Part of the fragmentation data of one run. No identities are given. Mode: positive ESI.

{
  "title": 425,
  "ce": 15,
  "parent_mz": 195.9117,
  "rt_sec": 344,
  "Mz": [110.9780, 113.9643, 115.9642, 117.9356, 121.0110, 128.0590, 131.9733, 132.9485, 139.0382, 139.9803, 144.0590, 150.1394, 155.0828, 159.1178, 182.0862, 183.1137],
  "intensity": [40, 23, 30, 100, 30, 28, 40, 27, 31, 37, 47, 43, 33, 43, 55, 27]
}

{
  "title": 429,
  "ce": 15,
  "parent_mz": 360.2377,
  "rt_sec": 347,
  "Mz": [110.9802, 119.0880, 124.9709, 143.0896, 157.1022, 161.0932, 165.0919, 169.9030, 175.1483, 180.0760, 218.1077, 220.9991, 239.1467, 246.8081, 256.0040, 285.1030, 323.8343, 344.1819],
  "intensity": [42, 100, 39, 99, 60, 37, 37, 46, 33, 48, 50, 50, 38, 39, 43, 47, 33, 34]
}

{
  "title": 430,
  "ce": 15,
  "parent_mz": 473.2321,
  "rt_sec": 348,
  "Mz": [115.9657, 117.0679, 159.1183, 167.0713, 215.1066, 251.1432, 252.0957, 264.1364, 283.1288, 289.9689, 298.1438, 299.1458, 307.9799, 311.1060, 337.9898, 356.0967, 419.2026, 422.2228],
  "intensity": [12, 9, 8, 8, 9, 9, 13, 16, 12, 16, 100, 31, 13, 9, 10, 11, 10, 10]
}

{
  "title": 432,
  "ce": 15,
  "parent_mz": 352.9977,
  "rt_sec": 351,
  "Mz": [129.0674, 135.0648, 146.0635, 151.0247, 155.9734, 162.0099, 186.0935, 194.0593, 198.9863, 210.1170, 231.0665, 261.1173, 267.0333, 298.2225, 309.3650, 313.1361, 317.2230, 319.2412],
  "intensity": [52, 59, 41, 55, 50, 45, 66, 47, 50, 86, 47, 84, 95, 45, 38, 57, 36, 100]
}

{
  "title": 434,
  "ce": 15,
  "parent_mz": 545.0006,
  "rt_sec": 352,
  "Mz": [145.1001, 175.9903, 189.1289, 196.0346, 268.1529, 273.9277, 343.1614, 355.0675, 369.1467, 371.0467, 376.9471, 376.9546, 427.0064, 442.1888, 468.0304, 477.2099, 506.2095, 538.7378],
  "intensity": [66, 61, 53, 81, 55, 100, 50, 48, 53, 50, 72, 52, 61, 58, 56, 60, 53, 66]
}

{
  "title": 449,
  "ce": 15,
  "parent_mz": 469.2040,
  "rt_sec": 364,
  "Mz": [165.0910, 171.9966, 189.0890, 195.0872, 217.1244, 247.9252, 271.0466, 293.1732, 293.1788, 294.1737, 294.1804, 295.1812, 295.1898, 296.1252, 296.1852, 297.1624, 319.0218, 461.2753],
  "intensity": [100, 9, 9, 10, 16, 14, 9, 43, 26, 9, 19, 12, 36, 31, 19, 12, 9, 13]
}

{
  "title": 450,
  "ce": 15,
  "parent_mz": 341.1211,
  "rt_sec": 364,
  "Mz": [123.9984, 152.0656, 153.0195, 153.0236, 157.0807, 168.0422, 168.1388, 179.0858, 191.1813, 195.1022, 209.1320, 213.1028, 218.9733, 241.0727, 258.0965, 298.0876, 299.7388, 329.0673],
  "intensity": [78, 69, 71, 100, 77, 53, 71, 51, 58, 66, 49, 73, 58, 60, 84, 60, 78, 55]
}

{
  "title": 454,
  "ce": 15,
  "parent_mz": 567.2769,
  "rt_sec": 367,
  "Mz": [108.0136, 182.8903, 194.0872, 210.0729, 222.0990, 251.2003, 374.2257, 375.2554, 391.2452, 392.2448, 393.2257, 418.1335, 419.0991, 419.6658, 481.9542, 499.1487, 523.2579, 567.2782],
  "intensity": [8, 7, 8, 7, 7, 14, 8, 10, 95, 16, 11, 7, 10, 18, 8, 9, 8, 100]
}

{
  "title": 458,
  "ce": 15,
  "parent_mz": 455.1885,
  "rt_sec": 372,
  "Mz": [153.0215, 197.9999, 217.1595, 279.1559, 279.1871, 279.1931, 280.1568, 281.1590, 281.1718, 359.2093, 423.1663, 455.1927],
  "intensity": [4, 4, 4, 100, 7, 26, 22, 5, 9, 6, 6, 12]
}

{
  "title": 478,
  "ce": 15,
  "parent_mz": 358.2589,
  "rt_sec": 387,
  "Mz": [107.0877, 114.0691, 119.0881, 121.1024, 133.1059, 137.0617, 139.9804, 148.0003, 163.9798, 181.1572, 201.0913, 202.9831, 210.0702, 241.0907, 296.1732, 300.1057, 329.0646, 358.2606],
  "intensity": [31, 44, 30, 57, 31, 83, 43, 37, 36, 33, 43, 50, 37, 31, 38, 31, 56, 100]
}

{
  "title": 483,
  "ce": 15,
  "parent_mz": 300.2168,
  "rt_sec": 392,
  "Mz": [115.0545, 139.1088, 143.0878, 145.1003, 153.1097, 157.1005, 157.1246, 174.1328, 181.1000, 182.0812, 182.1120, 185.1068, 201.0570, 210.1015, 227.1191, 261.1169, 263.0347, 286.1349],
  "intensity": [53, 70, 54, 64, 55, 70, 52, 53, 61, 100, 58, 62, 58, 52, 51, 65, 86, 52]
}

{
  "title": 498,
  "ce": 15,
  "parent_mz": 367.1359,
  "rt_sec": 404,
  "Mz": [109.1005, 115.0568, 144.0958, 155.0846, 158.0055, 164.1076, 173.1022, 182.1060, 229.0984, 249.0892, 263.0576, 263.1283, 264.1325, 280.1604, 281.7730, 288.7289, 323.0940, 354.3156],
  "intensity": [50, 100, 61, 67, 61, 54, 61, 70, 67, 87, 52, 69, 56, 52, 70, 70, 72, 52]
}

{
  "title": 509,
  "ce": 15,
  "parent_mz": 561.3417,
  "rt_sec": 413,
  "Mz": [105.0723, 151.9901, 172.9888, 256.2206, 290.1143, 323.2723, 349.2881, 363.7794, 365.1691, 369.2343, 385.2314, 385.3134, 388.2518, 536.8041, 542.2859, 543.3373, 545.3470, 561.3345],
  "intensity": [68, 100, 55, 75, 52, 50, 54, 49, 58, 79, 89, 77, 63, 51, 52, 89, 51, 55]
}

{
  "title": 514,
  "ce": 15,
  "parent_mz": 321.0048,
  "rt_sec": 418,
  "Mz": [112.9212, 120.0441, 123.0929, 124.0885, 134.9776, 165.0020, 170.0966, 176.1131, 191.1087, 193.1232, 215.1800, 221.1336, 222.1407, 229.1057, 233.0992, 234.9089, 266.1489, 276.1967],
  "intensity": [98, 59, 93, 85, 65, 65, 61, 61, 72, 59, 59, 100, 59, 70, 74, 72, 63, 78]
}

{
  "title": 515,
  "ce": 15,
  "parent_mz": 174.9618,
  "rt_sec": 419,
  "Mz": [114.0483, 119.0479, 130.0666, 131.0890, 133.0657, 159.1039, 164.0437],
  "intensity": [53, 63, 50, 76, 100, 86, 90]
}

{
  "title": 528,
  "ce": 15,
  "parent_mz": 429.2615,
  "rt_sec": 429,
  "Mz": [126.9696, 151.0020, 153.0563, 159.1175, 166.7952, 171.1149, 179.0884, 201.9616, 203.1446, 206.1247, 210.1258, 211.1207, 217.1843, 224.0958, 260.1435, 303.9422, 346.1609, 429.2622],
  "intensity": [46, 55, 35, 61, 30, 39, 25, 45, 28, 24, 30, 42, 46, 26, 34, 25, 41, 100]
}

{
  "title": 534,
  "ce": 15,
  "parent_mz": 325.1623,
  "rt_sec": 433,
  "Mz": [105.0724, 121.1010, 133.1033, 141.0694, 165.0707, 170.1510, 186.0280, 187.0132, 194.0797, 207.1160, 207.1411, 207.1746, 209.8714, 243.8847, 267.0948, 267.1555, 269.1131, 287.1273],
  "intensity": [65, 42, 41, 45, 37, 33, 36, 40, 51, 90, 31, 48, 42, 48, 100, 35, 33, 47]
}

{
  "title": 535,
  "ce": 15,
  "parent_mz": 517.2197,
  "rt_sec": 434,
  "Mz": [123.1142, 147.1175, 162.9984, 199.0244, 207.0316, 270.1106, 279.1321, 280.1182, 299.1981, 313.1991, 343.1956, 343.2226, 377.1547, 380.9117, 447.2844, 447.2959, 458.2611, 478.0617],
  "intensity": [10, 12, 22, 47, 11, 11, 27, 11, 18, 12, 18, 12, 17, 11, 42, 100, 14, 11]
}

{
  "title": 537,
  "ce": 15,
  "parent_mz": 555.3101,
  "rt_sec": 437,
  "Mz": [130.0900, 144.1037, 155.0094, 185.0114, 222.0880, 231.1734, 275.1228, 295.0852, 299.1075, 315.1635, 343.1050, 379.9994, 381.2538, 429.9019, 454.7898, 492.1135, 555.3050, 555.3182],
  "intensity": [20, 44, 20, 34, 32, 22, 22, 28, 25, 22, 21, 20, 31, 31, 27, 50, 44, 100]
}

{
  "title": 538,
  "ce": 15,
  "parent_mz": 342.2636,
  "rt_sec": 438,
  "Mz": [127.0581, 137.0994, 143.0879, 144.1002, 144.1088, 157.0486, 159.9879, 173.1318, 182.0077, 191.0121, 201.1671, 208.0778, 216.0232, 233.0904, 255.1340, 283.1853, 297.1959, 342.2608],
  "intensity": [59, 31, 36, 43, 45, 34, 32, 64, 34, 30, 53, 28, 28, 30, 32, 66, 29, 100]
}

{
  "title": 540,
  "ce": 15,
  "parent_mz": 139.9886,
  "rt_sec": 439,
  "Mz": [116.9735, 127.0558],
  "intensity": [52, 100]
}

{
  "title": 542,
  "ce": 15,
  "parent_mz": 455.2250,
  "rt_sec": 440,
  "Mz": [119.0857, 145.1018, 182.0024, 239.2575, 265.1456, 279.1913, 279.1975, 281.1734, 281.7043, 334.1414, 345.1780, 361.1693, 392.8751, 402.3928, 415.2842, 421.1958, 433.0802, 435.1453],
  "intensity": [61, 44, 77, 46, 98, 82, 62, 49, 82, 56, 100, 43, 67, 48, 74, 46, 49, 41]
}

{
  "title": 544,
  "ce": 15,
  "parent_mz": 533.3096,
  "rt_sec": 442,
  "Mz": [211.1476, 243.2138, 279.1285, 297.2203, 299.2215, 319.1360, 320.0041, 341.2164, 344.3570, 357.2006, 358.2956, 359.1576, 359.2135, 361.2394, 376.7917, 419.1340, 449.3623, 516.2964],
  "intensity": [19, 13, 10, 12, 18, 10, 9, 18, 10, 14, 31, 11, 100, 18, 12, 11, 11, 12]
}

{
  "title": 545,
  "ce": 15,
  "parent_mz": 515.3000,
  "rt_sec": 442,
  "Mz": [120.0129, 154.9778, 173.1296, 183.0163, 219.0713, 248.1754, 258.9884, 300.1945, 315.0161, 321.2829, 337.2357, 338.2399, 339.1693, 339.1856, 339.1931, 340.2206, 435.1925, 476.3327],
  "intensity": [32, 34, 37, 41, 33, 35, 44, 41, 40, 41, 38, 100, 30, 36, 74, 54, 48, 49]
}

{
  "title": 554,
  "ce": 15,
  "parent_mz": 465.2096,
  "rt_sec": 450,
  "Mz": [131.0872, 134.0584, 151.1475, 205.1599, 240.1758, 256.0354, 268.0778, 287.8123, 287.9328, 289.1736, 291.1559, 293.2398, 321.1665, 351.8519, 365.0195, 402.0945, 405.2456, 407.1812],
  "intensity": [51, 39, 36, 36, 63, 50, 33, 34, 33, 100, 36, 33, 34, 37, 63, 36, 41, 51]
}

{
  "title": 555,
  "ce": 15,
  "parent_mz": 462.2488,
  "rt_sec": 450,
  "Mz": [135.1209, 146.9892, 148.0419, 161.1368, 190.0991, 193.1991, 200.1503, 213.8580, 273.8026, 288.1610, 297.7928, 312.7572, 330.8027, 345.1978, 353.1022, 385.2962, 408.6513, 445.2129],
  "intensity": [41, 44, 70, 43, 36, 43, 38, 63, 41, 46, 36, 56, 41, 40, 41, 100, 44, 65]
}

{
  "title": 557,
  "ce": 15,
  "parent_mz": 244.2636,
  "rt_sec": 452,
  "Mz": [119.0178, 128.0639, 130.0726, 141.1261, 144.9904, 148.9901, 149.1342, 157.1034, 158.0719, 159.0706, 164.9291, 173.1490, 175.0835, 209.0119, 215.0593, 220.1197, 244.2612],
  "intensity": [24, 23, 20, 15, 18, 17, 34, 18, 36, 23, 100, 16, 32, 16, 20, 43, 14]
}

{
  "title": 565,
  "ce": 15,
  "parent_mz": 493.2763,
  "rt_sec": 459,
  "Mz": [121.0639, 217.0310, 261.1150, 295.7452, 297.1524, 319.1827, 326.7716, 344.9477, 365.1510, 367.2082, 375.9865, 391.1736, 475.2618, 475.2715, 476.2747, 477.2745, 478.1886, 493.2766],
  "intensity": [7, 6, 9, 5, 5, 5, 5, 5, 5, 6, 6, 11, 48, 27, 17, 5, 5, 100]
}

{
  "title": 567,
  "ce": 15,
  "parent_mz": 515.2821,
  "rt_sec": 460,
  "Mz": [219.0333, 238.3016, 252.8547, 260.8628, 282.1540, 284.1166, 291.9349, 308.6967, 324.9994, 335.0881, 339.2498, 339.3140, 340.2564, 343.1857, 347.9269, 371.1621, 493.4569, 503.9040],
  "intensity": [26, 31, 36, 29, 28, 24, 43, 36, 32, 27, 100, 29, 26, 78, 26, 79, 26, 37]
}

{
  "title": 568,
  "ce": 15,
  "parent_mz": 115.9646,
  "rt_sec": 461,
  "Mz": [115.0568],
  "intensity": [100]
}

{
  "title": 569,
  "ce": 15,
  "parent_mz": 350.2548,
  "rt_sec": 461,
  "Mz": [115.0955, 117.0998, 123.0511, 125.0937, 160.0327, 171.1173, 172.1208, 181.0531, 206.9035, 209.0845, 214.9111, 219.1029, 219.1093, 228.1478, 263.0950, 269.1150, 291.7875, 306.2440],
  "intensity": [100, 31, 33, 37, 93, 54, 54, 46, 43, 35, 44, 30, 66, 43, 52, 74, 70, 37]
}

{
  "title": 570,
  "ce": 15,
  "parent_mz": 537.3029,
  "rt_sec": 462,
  "Mz": [107.0484, 148.9633, 149.1316, 155.0869, 228.1299, 333.1789, 361.2306, 362.2737, 363.2957, 379.1732, 389.0075, 403.0721, 406.7800, 431.0814, 447.6776, 519.2902, 521.2881, 537.3029],
  "intensity": [40, 45, 37, 28, 81, 48, 31, 29, 31, 29, 26, 69, 34, 29, 53, 31, 29, 100]
}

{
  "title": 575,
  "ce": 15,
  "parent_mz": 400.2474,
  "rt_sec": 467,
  "Mz": [111.0448, 143.0153, 152.9878, 159.1183, 175.1130, 205.1234, 219.1822, 228.0320, 253.1968, 258.1140, 266.9019, 275.1156, 298.8882, 302.7853, 327.0951, 345.2027, 371.2316, 400.2533],
  "intensity": [100, 19, 33, 17, 32, 16, 20, 49, 56, 31, 22, 20, 19, 26, 33, 17, 27, 34]
}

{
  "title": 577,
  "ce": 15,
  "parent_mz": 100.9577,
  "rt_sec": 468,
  "Mz": [101.1027],
  "intensity": [100]
}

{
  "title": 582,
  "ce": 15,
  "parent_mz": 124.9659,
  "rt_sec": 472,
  "Mz": [107.0628, 107.8180, 115.6027],
  "intensity": [100, 74, 88]
}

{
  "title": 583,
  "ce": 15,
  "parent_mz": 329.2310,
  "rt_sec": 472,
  "Mz": [124.0919, 140.0502, 148.0393, 154.0693, 155.0850, 157.0021, 157.9355, 164.0706, 188.8639, 209.8726, 210.8781, 215.1198, 237.1257, 249.8312, 268.2627, 292.8227, 297.9764, 315.1928],
  "intensity": [43, 68, 45, 57, 45, 100, 64, 36, 55, 77, 50, 55, 45, 68, 50, 41, 77, 52]
}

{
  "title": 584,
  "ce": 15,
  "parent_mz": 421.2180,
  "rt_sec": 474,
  "Mz": [131.0869, 150.0249, 157.8741, 203.1016, 226.2219, 253.1193, 258.0794, 271.1520, 322.3160, 334.2436, 362.0066, 374.1624, 403.3004],
  "intensity": [38, 32, 37, 50, 52, 38, 62, 52, 28, 100, 64, 68, 46]
}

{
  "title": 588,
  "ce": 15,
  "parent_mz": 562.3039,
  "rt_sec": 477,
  "Mz": [191.1794, 203.1109, 212.2167, 244.8712, 288.1516, 321.1224, 325.8077, 371.4261, 386.2318, 404.8032, 422.9193, 478.8831, 504.7843, 519.0602, 519.3315, 549.7903, 554.6392, 562.3080],
  "intensity": [79, 58, 60, 67, 86, 58, 63, 65, 60, 65, 72, 58, 63, 58, 81, 91, 67, 100]
}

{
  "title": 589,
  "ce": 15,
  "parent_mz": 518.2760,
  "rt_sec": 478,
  "Mz": [177.0150, 188.0860, 224.0249, 245.2884, 259.2173, 314.1772, 333.0786, 343.2551, 345.2401, 353.0661, 358.8436, 371.3665, 386.7433, 407.1848, 428.7752, 463.4340, 479.0667, 518.2790],
  "intensity": [51, 69, 37, 37, 49, 41, 39, 45, 43, 80, 41, 94, 51, 51, 39, 71, 55, 100]
}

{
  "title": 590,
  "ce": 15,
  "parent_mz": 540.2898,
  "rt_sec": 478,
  "Mz": [105.0972, 147.1194, 158.9771, 171.7970, 175.1114, 254.9559, 287.9049, 290.8365, 304.0279, 305.2046, 363.2831, 367.1148, 369.9056, 423.3258, 469.2821, 499.3733, 523.2999, 526.8436],
  "intensity": [30, 100, 32, 36, 32, 58, 62, 32, 62, 50, 32, 40, 64, 40, 42, 70, 38, 50]
}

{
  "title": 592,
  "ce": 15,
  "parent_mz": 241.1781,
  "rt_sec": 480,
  "Mz": [103.0544, 118.0553, 121.9438, 126.0149, 129.0625, 160.1131, 170.9958, 173.0892, 180.8589, 180.9775, 182.8094, 212.0945, 213.0166, 226.0794, 228.9468],
  "intensity": [49, 45, 31, 31, 49, 31, 37, 51, 31, 100, 75, 53, 37, 29, 53]
}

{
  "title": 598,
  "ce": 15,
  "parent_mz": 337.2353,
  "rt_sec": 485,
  "Mz": [109.0767, 115.0540, 118.0648, 131.9346, 147.9780, 149.0728, 156.0029, 224.9517, 236.8181, 237.1015, 238.1632, 279.8409, 283.1649, 296.0458, 317.1573, 337.2317, 337.2397],
  "intensity": [36, 36, 68, 36, 63, 38, 73, 57, 40, 29, 50, 29, 31, 34, 67, 100, 29]
}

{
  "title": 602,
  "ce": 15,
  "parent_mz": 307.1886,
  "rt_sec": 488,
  "Mz": [106.9992, 110.0989, 111.9804, 124.0495, 133.0978, 150.1261, 175.0213, 184.8853, 186.9410, 209.1031, 222.9107, 233.2127, 236.1909, 236.9539, 268.1255, 279.7184, 282.1325],
  "intensity": [75, 100, 70, 72, 40, 60, 38, 80, 45, 48, 55, 45, 55, 75, 90, 35, 45]
}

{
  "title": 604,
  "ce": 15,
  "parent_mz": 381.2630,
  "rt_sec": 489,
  "Mz": [173.9666, 193.1207, 205.9082, 214.9521, 218.1286, 225.0824, 227.0510, 228.2599, 251.2342, 280.0881, 309.3189, 351.2552, 353.1802, 364.2888, 381.2592],
  "intensity": [64, 33, 89, 78, 100, 53, 67, 33, 44, 98, 47, 31, 51, 36, 76]
}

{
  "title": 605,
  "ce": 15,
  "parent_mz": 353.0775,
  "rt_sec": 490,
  "Mz": [117.0967, 121.8998, 135.1202, 136.8783, 163.1124, 174.8618, 185.1317, 227.9607, 228.8923, 230.1405, 239.1822, 251.8560, 252.1300, 254.8624, 256.8647, 279.2123, 295.1094, 330.7175],
  "intensity": [73, 47, 39, 35, 47, 39, 49, 55, 59, 100, 41, 59, 63, 41, 39, 59, 41, 45]
}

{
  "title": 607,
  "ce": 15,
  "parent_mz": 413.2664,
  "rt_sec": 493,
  "Mz": [131.0013, 186.9721, 191.8991, 199.1438, 204.1200, 221.1009, 228.2251, 247.0316, 311.0757, 313.1598, 317.2066, 329.1735, 340.2671, 353.1396, 371.0002, 396.2258, 396.6611, 398.2231],
  "intensity": [31, 88, 17, 31, 17, 19, 27, 17, 47, 17, 22, 22, 44, 37, 22, 100, 33, 21]
}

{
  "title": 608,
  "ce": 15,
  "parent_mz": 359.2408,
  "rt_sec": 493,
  "Mz": [100.9566, 146.0358, 149.9097, 151.8896, 173.0232, 173.1987, 186.0189, 228.7599, 269.2458, 359.2410],
  "intensity": [1, 1, 1, 1, 1, 1, 1, 1, 1, 100]
}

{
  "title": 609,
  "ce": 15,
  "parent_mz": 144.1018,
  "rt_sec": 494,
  "Mz": [100.9555],
  "intensity": [100]
}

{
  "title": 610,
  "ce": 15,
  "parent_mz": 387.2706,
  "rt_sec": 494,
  "Mz": [109.0666, 149.0230, 190.1311, 232.8389, 249.1613, 249.9917, 277.1061, 280.8192, 292.2206, 320.8604, 330.1509, 333.1547],
  "intensity": [100, 31, 43, 37, 51, 37, 31, 35, 53, 47, 35, 71]
}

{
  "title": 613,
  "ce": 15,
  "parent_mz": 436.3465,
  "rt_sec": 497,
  "Mz": [107.0496, 131.0158, 133.0253, 139.0742, 182.1534, 183.1047, 216.8396, 257.9798, 266.7374, 289.2265, 354.8093, 360.7919, 362.3031, 371.1556, 381.3117, 385.4635, 390.2556, 395.1393],
  "intensity": [33, 34, 48, 34, 66, 38, 33, 47, 41, 38, 43, 33, 33, 52, 33, 36, 100, 40]
}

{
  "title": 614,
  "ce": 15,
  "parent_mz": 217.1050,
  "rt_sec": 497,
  "Mz": [106.0768, 160.1117, 161.1100, 171.9808, 180.0621, 199.0540, 208.0419],
  "intensity": [63, 66, 100, 50, 57, 66, 67]
}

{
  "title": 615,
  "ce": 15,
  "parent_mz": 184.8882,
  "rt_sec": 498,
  "Mz": [117.1996, 135.3239, 183.0902],
  "intensity": [100, 96, 79]
}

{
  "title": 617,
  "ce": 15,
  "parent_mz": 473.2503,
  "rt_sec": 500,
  "Mz": [133.1003, 136.0393, 210.2048, 220.8213, 267.2908, 271.0561, 324.1453, 342.3884, 356.4249, 359.9230, 361.3510, 369.2823, 394.8312, 400.4045, 404.3875, 415.4261, 473.2434, 473.2545],
  "intensity": [48, 100, 61, 56, 46, 48, 69, 58, 71, 56, 63, 85, 65, 50, 67, 52, 83, 66]
}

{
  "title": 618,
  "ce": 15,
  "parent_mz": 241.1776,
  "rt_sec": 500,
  "Mz": [118.0795, 122.0985, 123.9774, 134.9725, 158.1740, 169.0873, 172.0878, 189.1136, 197.7934, 198.1009, 212.1092, 213.1269],
  "intensity": [88, 56, 53, 100, 66, 66, 44, 75, 44, 50, 47, 60]
}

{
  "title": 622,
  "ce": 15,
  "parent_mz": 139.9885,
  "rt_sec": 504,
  "Mz": [106.2055, 111.1907, 119.0191, 123.6311, 124.0757],
  "intensity": [100, 49, 60, 82, 82]
}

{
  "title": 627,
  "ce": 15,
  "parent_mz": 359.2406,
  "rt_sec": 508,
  "Mz": [115.8403, 117.0689, 119.0862, 149.1367, 162.0535, 176.1080, 182.0082, 202.1339, 214.0044, 215.0051, 230.2532, 235.1069, 281.0443, 310.2844, 327.8667, 331.2636, 351.2940, 359.2414],
  "intensity": [3, 4, 4, 9, 4, 3, 4, 3, 4, 3, 4, 3, 3, 4, 3, 4, 8, 100]
}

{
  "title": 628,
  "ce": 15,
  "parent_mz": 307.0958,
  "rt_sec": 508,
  "Mz": [121.9821, 136.1081, 185.0868, 200.8608, 209.8738, 224.8699, 243.8444, 269.0590],
  "intensity": [73, 77, 100, 73, 62, 88, 54, 85]
}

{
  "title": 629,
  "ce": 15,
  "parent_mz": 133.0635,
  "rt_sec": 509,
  "Mz": [101.9574, 117.9626, 124.9680],
  "intensity": [100, 69, 72]
}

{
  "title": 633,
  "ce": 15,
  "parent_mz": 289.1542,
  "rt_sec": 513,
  "Mz": [115.0564, 117.0363, 119.9602, 132.9827, 142.9959, 144.0813, 151.1184, 206.1372, 232.1494, 266.2842],
  "intensity": [64, 43, 48, 100, 84, 57, 43, 57, 41, 54]
}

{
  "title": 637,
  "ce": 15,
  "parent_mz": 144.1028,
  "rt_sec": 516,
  "Mz": [103.9570, 115.0546, 117.0596, 131.0613, 144.1050],
  "intensity": [28, 67, 35, 31, 100]
}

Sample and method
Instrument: Waters SYNAPT G2-S
